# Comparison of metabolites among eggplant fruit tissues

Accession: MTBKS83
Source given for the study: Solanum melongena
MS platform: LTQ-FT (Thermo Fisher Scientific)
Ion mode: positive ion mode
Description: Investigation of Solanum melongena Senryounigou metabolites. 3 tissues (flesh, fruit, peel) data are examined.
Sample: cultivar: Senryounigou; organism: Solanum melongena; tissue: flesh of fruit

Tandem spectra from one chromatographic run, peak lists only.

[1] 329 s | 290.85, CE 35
> 60 %: 206.94

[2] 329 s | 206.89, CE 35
> 60 %: 122.92

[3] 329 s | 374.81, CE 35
> 60 %: 290.82
5–25 %: 308.02

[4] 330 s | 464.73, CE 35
> 60 %: 380.75
5–25 %: 295.02,292.80
≤ 5 %: 378.67

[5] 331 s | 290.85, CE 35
> 60 %: 206.90

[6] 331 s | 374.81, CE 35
> 60 %: 290.77
5–25 %: 308.03

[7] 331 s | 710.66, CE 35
> 60 %: 542.43
25–60 %: 626.52
5–25 %: 458.70,604.54,290.82,544.63,650.52
≤ 5 %: 625.87

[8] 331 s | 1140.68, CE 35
> 60 %: 1081.62
25–60 %: 1082.69,1121.63
5–25 %: 1122.74,1083.66,1123.77,1084.70
≤ 5 %: 1053.63,1054.56,1010.67

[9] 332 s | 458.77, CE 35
> 60 %: 290.85
25–60 %: 374.63
5–25 %: 206.89

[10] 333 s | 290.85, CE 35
> 60 %: 206.86

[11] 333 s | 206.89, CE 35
> 60 %: 122.96

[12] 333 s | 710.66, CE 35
> 60 %: 542.50
25–60 %: 458.61
5–25 %: 626.49,604.54,290.86,544.63,625.82,650.49
≤ 5 %: 543.56

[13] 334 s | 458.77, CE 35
> 60 %: 290.81
25–60 %: 374.69
5–25 %: 207.00

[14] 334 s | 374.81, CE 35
> 60 %: 290.75
5–25 %: 308.01

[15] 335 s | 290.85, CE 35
> 60 %: 206.84

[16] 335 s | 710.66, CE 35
> 60 %: 542.53
25–60 %: 458.56,626.33
5–25 %: 290.92,604.58
≤ 5 %: 544.52

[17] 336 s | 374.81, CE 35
> 60 %: 290.77

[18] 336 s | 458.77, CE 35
> 60 %: 290.83
25–60 %: 374.65
5–25 %: 206.97

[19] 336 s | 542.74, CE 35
> 60 %: 458.59
5–25 %: 290.82,374.56
≤ 5 %: 459.65

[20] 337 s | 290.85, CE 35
> 60 %: 206.85

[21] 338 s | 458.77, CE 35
> 60 %: 290.81
5–25 %: 374.54,206.87

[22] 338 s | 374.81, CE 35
> 60 %: 290.79
≤ 5 %: 308.01

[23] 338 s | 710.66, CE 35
> 60 %: 542.53
25–60 %: 458.55
5–25 %: 626.34,290.85
≤ 5 %: 624.64

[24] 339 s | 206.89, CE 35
> 60 %: 122.92

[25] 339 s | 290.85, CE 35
> 60 %: 206.86

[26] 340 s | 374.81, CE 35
> 60 %: 290.80
≤ 5 %: 308.09

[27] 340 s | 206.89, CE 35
> 60 %: 123.05

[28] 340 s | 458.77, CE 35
> 60 %: 290.77
25–60 %: 374.65
5–25 %: 206.91

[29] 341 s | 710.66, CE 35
> 60 %: 542.56
25–60 %: 458.64,626.29
5–25 %: 290.94,664.28,543.59
≤ 5 %: 624.69,499.00

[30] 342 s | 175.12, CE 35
> 60 %: 158.11
25–60 %: 157.17,116.14,60.12,130.12
5–25 %: 140.08,159.15,112.09,70.14
